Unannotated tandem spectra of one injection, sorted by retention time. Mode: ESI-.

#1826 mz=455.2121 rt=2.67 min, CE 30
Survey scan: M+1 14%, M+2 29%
ions = [(154.9459, 0.82), (172.9562, 1.00), (197.8992, 0.25), (281.2477, 0.27), (304.2029, 0.07)]

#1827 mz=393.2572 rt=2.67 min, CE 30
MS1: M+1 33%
ions = [(93.9647, 0.23), (197.8124, 1.00), (197.8350, 0.49), (274.8798, 0.30), (304.2065, 0.33), (333.2645, 0.25)]

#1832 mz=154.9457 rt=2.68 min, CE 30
ions = [(70.9988, 0.01), (154.9457, 1.00)]

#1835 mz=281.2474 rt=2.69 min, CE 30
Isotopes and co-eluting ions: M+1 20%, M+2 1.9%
ions = [(70.3099, 0.01), (281.2474, 1.00)]

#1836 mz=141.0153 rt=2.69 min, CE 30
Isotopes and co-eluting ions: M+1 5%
ions = [(76.3996, 0.79), (79.2903, 0.84), (86.0391, 0.76), (100.0735, 1.00), (117.6318, 0.91)]

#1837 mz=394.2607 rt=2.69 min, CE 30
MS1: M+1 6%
ions = [(81.4648, 0.41), (173.9997, 0.42), (226.1944, 0.41), (304.2107, 1.00), (304.4132, 0.47)]

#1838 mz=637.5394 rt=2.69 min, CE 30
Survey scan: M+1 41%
ions = [(281.2474, 1.00)]

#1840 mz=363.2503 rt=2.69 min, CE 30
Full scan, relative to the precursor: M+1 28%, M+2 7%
ions = [(281.2474, 1.00), (363.2501, 0.14)]

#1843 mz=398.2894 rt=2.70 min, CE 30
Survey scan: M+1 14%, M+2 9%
ions = [(86.1278, 0.65), (131.3379, 0.62), (203.1147, 1.00), (255.9041, 0.72), (315.8721, 0.87)]

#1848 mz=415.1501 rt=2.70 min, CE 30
ions = [(107.9656, 0.71), (178.0410, 0.81), (203.1164, 1.00), (314.4283, 0.98)]

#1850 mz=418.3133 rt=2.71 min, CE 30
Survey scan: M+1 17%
ions = [(74.9298, 0.76), (138.0458, 0.93), (163.1763, 0.77), (262.2840, 0.84), (281.8241, 0.92), (354.8658, 0.88), (363.9773, 1.00)]

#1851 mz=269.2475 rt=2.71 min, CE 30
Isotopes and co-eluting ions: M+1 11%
ions = [(197.6871, 0.04), (269.2475, 1.00)]

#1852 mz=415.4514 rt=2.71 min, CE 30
ions = [(93.9509, 0.86), (156.8236, 0.92), (311.1141, 1.00), (377.2553, 0.87)]

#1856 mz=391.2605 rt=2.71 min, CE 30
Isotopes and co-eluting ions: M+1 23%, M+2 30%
ions = [(85.8575, 0.27), (90.6411, 0.25), (91.9732, 0.29), (197.6692, 0.70), (197.6902, 1.00), (304.2034, 0.45), (384.8201, 0.30)]

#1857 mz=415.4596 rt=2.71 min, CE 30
ions = [(149.8192, 0.91), (206.9515, 0.90), (304.1895, 1.00), (304.2247, 0.92), (409.1703, 0.91)]

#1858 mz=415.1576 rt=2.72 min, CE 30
ions = [(73.0458, 0.89), (79.5889, 0.98), (89.6676, 0.80), (96.7657, 0.85), (203.1212, 1.00)]

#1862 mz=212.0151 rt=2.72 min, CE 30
ions = [(92.0489, 0.31), (134.0265, 0.05), (136.0421, 0.24), (140.9999, 0.36), (146.0957, 0.46), (148.1115, 1.00), (156.0111, 0.22)]

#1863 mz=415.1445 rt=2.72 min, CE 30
ions = [(78.1138, 0.62), (97.8690, 0.76), (203.1194, 1.00), (252.7599, 0.71), (403.1509, 0.62)]

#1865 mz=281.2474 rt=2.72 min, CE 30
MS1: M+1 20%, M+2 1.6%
ions = [(70.3099, 0.01), (281.2474, 1.00)]

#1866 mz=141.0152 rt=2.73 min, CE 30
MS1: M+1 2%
ions = [(82.9313, 1.00)]

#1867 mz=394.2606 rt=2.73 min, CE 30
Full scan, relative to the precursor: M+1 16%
ions = [(88.3498, 0.23), (128.8738, 0.23), (190.5258, 0.22), (197.6985, 1.00), (281.3055, 0.27)]

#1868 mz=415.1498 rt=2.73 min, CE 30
ions = [(123.0911, 0.68), (174.5803, 0.62), (183.9915, 0.69), (203.1230, 1.00), (306.5796, 0.71)]

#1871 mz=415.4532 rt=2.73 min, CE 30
ions = [(164.9220, 0.80), (182.5267, 0.84), (186.7612, 1.00), (210.2206, 0.86)]

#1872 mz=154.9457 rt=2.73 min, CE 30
ions = [(72.9913, 0.01), (154.9457, 1.00)]

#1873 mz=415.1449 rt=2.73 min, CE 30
ions = [(71.0534, 0.80), (71.6208, 0.87), (122.5048, 1.00), (130.8252, 0.77), (154.6727, 0.90), (298.8159, 0.82), (405.5813, 0.94)]

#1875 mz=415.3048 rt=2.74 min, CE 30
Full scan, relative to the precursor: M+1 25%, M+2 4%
ions = [(102.1748, 0.26), (199.1064, 1.00), (270.5003, 0.25), (277.5617, 0.26)]

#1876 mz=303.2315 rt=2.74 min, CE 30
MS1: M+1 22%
ions = [(75.8060, 0.01), (303.2317, 1.00)]

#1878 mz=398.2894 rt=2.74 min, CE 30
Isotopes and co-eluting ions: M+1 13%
ions = [(95.4310, 0.99), (177.3691, 1.00), (187.9007, 0.97), (196.9727, 0.94), (203.1184, 0.95)]

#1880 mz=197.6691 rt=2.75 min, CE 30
ions = [(132.0804, 0.95), (134.0957, 0.89), (156.0117, 1.00)]

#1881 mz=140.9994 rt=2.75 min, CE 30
ions = [(70.9674, 0.82), (72.1343, 0.84), (83.1294, 0.90), (88.3752, 0.82), (92.6696, 0.92), (102.3225, 1.00), (130.6026, 0.92)]

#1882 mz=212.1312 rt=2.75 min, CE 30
ions = [(92.0489, 0.28), (136.0421, 0.23), (140.9999, 0.32), (146.0958, 0.47), (148.1115, 1.00), (156.0107, 0.22), (212.1346, 0.07)]

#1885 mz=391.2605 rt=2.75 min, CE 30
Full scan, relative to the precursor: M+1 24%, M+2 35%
ions = [(90.9338, 0.19), (164.0300, 0.21), (193.9564, 0.21), (197.8327, 1.00)]

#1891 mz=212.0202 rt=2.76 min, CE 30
ions = [(92.0489, 0.33), (134.0266, 0.05), (136.0419, 0.26), (140.9997, 0.36), (146.0958, 0.49), (148.1115, 1.00), (156.0108, 0.24)]

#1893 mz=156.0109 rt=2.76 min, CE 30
ions = [(78.9719, 0.03), (79.9794, 0.04), (92.0490, 0.43), (156.0108, 1.00)]

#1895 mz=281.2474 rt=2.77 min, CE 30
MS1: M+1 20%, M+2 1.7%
ions = [(70.3100, 0.01), (281.2474, 1.00)]

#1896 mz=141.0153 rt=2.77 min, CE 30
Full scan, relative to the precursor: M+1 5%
ions = [(74.0410, 0.81), (75.9002, 0.76), (80.9227, 0.87), (86.0640, 0.70), (88.0587, 0.72), (98.9538, 0.75), (100.0983, 0.79), (105.0220, 0.81), (111.9068, 0.92), (115.0804, 1.00), (118.0432, 0.83), (124.1608, 0.92), (135.9729, 0.95)]

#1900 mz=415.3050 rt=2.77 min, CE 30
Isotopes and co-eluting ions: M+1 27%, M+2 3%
ions = [(78.3721, 0.48), (105.1704, 0.63), (105.5372, 0.56), (123.3852, 0.50), (139.9956, 0.49), (280.4696, 0.55), (314.8741, 1.00)]

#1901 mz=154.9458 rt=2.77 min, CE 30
ions = [(72.9916, 0.01), (154.9457, 1.00)]

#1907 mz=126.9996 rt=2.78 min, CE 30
ions = [(86.7609, 1.00), (95.3976, 0.96), (98.4065, 1.00), (122.5009, 1.00)]

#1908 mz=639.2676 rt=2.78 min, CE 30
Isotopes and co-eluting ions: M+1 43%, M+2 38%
ions = [(96.9585, 0.24), (465.3022, 1.00)]

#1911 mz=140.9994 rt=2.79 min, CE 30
ions = [(83.5849, 1.00), (98.9547, 0.97)]

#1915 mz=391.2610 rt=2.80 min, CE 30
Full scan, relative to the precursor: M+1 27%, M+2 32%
ions = [(88.0535, 0.17), (119.9897, 0.16), (131.8595, 0.17), (141.9016, 0.16), (165.1445, 0.17), (331.2666, 1.00)]

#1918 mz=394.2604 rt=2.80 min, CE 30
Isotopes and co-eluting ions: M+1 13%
ions = [(96.3460, 0.78), (99.2461, 0.81), (112.2262, 0.87), (163.1562, 0.82), (183.9737, 0.95), (193.3728, 0.77), (206.3833, 0.84), (272.6318, 0.88), (378.5373, 1.00), (386.7981, 0.86)]

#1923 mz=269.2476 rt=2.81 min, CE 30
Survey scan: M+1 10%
ions = [(269.2216, 0.02), (269.2475, 1.00), (269.3158, 0.01)]

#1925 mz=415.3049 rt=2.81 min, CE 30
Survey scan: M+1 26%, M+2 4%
ions = [(199.4968, 1.00), (199.5150, 0.55), (240.5930, 0.54), (251.2225, 0.50), (291.8385, 0.47), (357.4498, 0.45)]

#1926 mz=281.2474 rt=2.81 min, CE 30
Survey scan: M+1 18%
ions = [(281.1758, 0.01), (281.2475, 1.00), (281.3224, 0.01), (281.3376, 0.01)]

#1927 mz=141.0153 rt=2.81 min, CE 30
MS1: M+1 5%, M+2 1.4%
ions = [(87.3898, 1.00), (93.8746, 0.92), (109.6322, 0.85), (125.7128, 0.95)]

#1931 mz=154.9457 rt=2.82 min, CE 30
ions = [(91.8707, 0.01), (121.0163, 0.01), (154.9458, 1.00)]

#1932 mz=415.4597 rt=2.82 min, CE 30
ions = [(78.8528, 0.17), (80.1048, 0.16), (105.6523, 0.17), (117.8175, 0.18), (197.8483, 1.00), (238.7495, 0.19)]

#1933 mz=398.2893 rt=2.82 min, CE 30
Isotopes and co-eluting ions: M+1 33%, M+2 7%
ions = [(113.1501, 0.51), (128.1188, 0.57), (203.1192, 0.71), (255.9059, 1.00)]

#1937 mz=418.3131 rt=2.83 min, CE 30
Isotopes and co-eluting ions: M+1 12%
ions = [(84.3232, 0.16), (88.6302, 0.14), (90.7253, 0.15), (133.4177, 0.16), (155.0637, 0.20), (163.7843, 0.16), (197.6888, 1.00), (212.8295, 0.18), (228.4173, 0.19), (304.2027, 0.18)]

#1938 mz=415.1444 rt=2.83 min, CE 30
ions = [(99.9783, 0.83), (145.1281, 0.95), (203.1185, 1.00), (207.1001, 0.92)]

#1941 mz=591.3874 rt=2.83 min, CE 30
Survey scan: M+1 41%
ions = [(71.0120, 0.08), (75.0070, 0.19), (85.0278, 0.26), (87.0071, 0.08), (95.0120, 0.09), (99.0071, 0.16), (113.0227, 0.54), (117.0177, 0.04), (149.0591, 0.36), (175.0231, 0.15), (197.9046, 0.10), (400.3308, 0.14), (415.3575, 0.15), (591.3878, 1.00)]

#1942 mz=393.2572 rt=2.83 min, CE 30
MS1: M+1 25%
ions = [(197.6889, 1.00), (223.8857, 0.18), (304.2006, 0.22)]

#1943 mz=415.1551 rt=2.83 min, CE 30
ions = [(89.9132, 0.85), (203.1209, 1.00), (236.0382, 0.69), (324.8598, 0.77)]

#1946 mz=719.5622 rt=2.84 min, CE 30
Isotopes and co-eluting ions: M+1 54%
ions = [(281.2474, 1.00), (282.2508, 0.05), (719.5623, 0.21)]

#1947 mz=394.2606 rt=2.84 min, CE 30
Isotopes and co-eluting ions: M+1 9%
ions = [(88.0259, 0.38), (145.9464, 0.41), (153.6262, 0.48), (197.9248, 1.00)]

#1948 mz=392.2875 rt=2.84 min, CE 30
ions = [(88.3199, 0.85), (94.3864, 0.83), (98.5629, 0.85), (138.5161, 1.00), (145.7898, 0.78), (203.1190, 1.00), (369.7541, 0.79)]

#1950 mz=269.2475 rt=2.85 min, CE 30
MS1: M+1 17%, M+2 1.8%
ions = [(269.1641, 0.01), (269.1760, 0.01), (269.2475, 1.00), (269.3143, 0.01)]

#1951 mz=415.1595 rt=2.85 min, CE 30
ions = [(74.7544, 0.39), (130.4425, 0.36), (197.6759, 0.69), (197.6969, 1.00), (304.2074, 0.44)]

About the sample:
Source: Homo sapiens
Mass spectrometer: Thermo Q Exactive Plus Orbitrap
Material: jejunum lumen supernatant
Method: CSH, negative mode
Time: time point 9
Run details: factor: Time point 9
Title: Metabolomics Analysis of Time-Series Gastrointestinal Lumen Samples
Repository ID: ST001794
